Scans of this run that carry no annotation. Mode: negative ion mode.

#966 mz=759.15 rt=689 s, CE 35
279.05 = 10
381.20 = 2
399.11 = 9
416.62 = 4
441.09 = 26
441.70 = 2
481.27 = 3
500.35 = 18
561.08 = 8
603.08 = 100
641.11 = 4
645.31 = 3
701.27 = 27
705.44 = 5
723.21 = 97

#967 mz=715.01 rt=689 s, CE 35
208.86 = 6
210.86 = 100
334.97 = 3
336.79 = 6
514.16 = 3
514.88 = 3
516.89 = 15
557.02 = 14
559.02 = 41
580.56 = 5
597.05 = 8
598.63 = 7
599.26 = 7
616.63 = 2
618.76 = 10
676.84 = 22
678.26 = 5
678.98 = 53

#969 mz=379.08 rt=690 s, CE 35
113.03 = 2
143.06 = 7
160.92 = 100
162.02 = 17
162.98 = 3
178.96 = 45
179.97 = 8
180.97 = 2
221.03 = 9
262.87 = 10
263.94 = 3
280.82 = 23
281.93 = 6
282.94 = 2
322.96 = 2
340.98 = 15
341.99 = 10
343.16 = 5

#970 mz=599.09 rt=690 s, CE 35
281.20 = 17
398.85 = 45
400.10 = 12
401.04 = 17
441.18 = 73
442.25 = 26
443.07 = 84
460.70 = 9
472.88 = 18
483.58 = 14
501.06 = 14
502.64 = 34
524.61 = 13
539.34 = 12
540.86 = 23
561.23 = 64
562.20 = 100
563.12 = 85

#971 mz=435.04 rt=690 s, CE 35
376.79 = 100

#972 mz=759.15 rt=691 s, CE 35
279.11 = 7
318.99 = 1
398.95 = 4
416.68 = 3
441.18 = 45
500.21 = 2
500.97 = 5
560.91 = 9
603.19 = 100
662.90 = 1
687.35 = 1
701.29 = 14
723.22 = 70

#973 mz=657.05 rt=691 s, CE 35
278.79 = 2
297.02 = 11
337.37 = 1
399.03 = 4
456.87 = 7
457.91 = 3
458.95 = 8
499.24 = 3
500.93 = 19
503.29 = 3
523.30 = 3
539.33 = 100
541.19 = 56
542.97 = 1
580.70 = 2
599.01 = 2
619.14 = 2
621.07 = 19

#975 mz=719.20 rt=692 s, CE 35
212.83 = 29
214.72 = 84
279.16 = 12
341.02 = 12
377.13 = 32
400.09 = 10
518.80 = 36
520.88 = 15
539.13 = 9
541.18 = 11
561.17 = 29
562.81 = 10
602.64 = 9
603.34 = 62
620.82 = 15
658.18 = 40
680.73 = 34
683.03 = 100

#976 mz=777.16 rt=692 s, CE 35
272.86 = 4
340.91 = 5
417.08 = 3
456.99 = 8
458.88 = 9
502.76 = 4
576.88 = 4
604.98 = 4
619.10 = 27
620.28 = 7
621.09 = 27
665.12 = 17
701.18 = 92
702.16 = 15
703.22 = 100
739.31 = 14
740.30 = 4
741.17 = 17

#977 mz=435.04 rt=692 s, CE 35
281.91 = 67
314.29 = 100
319.95 = 83

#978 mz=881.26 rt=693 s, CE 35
338.69 = 8
377.56 = 7
518.21 = 14
518.96 = 35
559.88 = 7
560.99 = 26
563.12 = 10
615.18 = 24
665.08 = 12
683.08 = 18
701.29 = 11
721.50 = 9
722.99 = 39
724.97 = 34
763.27 = 25
765.46 = 29
843.23 = 100
845.25 = 23

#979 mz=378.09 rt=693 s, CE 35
112.91 = 2
114.05 = 4
130.91 = 2
143.06 = 6
143.95 = 3
160.91 = 100
162.03 = 43
178.90 = 43
180.05 = 16
221.05 = 7
222.13 = 5
262.28 = 3
262.89 = 9
263.91 = 9
280.88 = 23
281.86 = 19
341.05 = 19
342.11 = 15

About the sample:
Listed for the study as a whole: food metagenome, blank sample
Acquired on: LTQ-FT (Thermo Fisher Scientific)
Sample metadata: organism: food metagenome; food: Bread
Title: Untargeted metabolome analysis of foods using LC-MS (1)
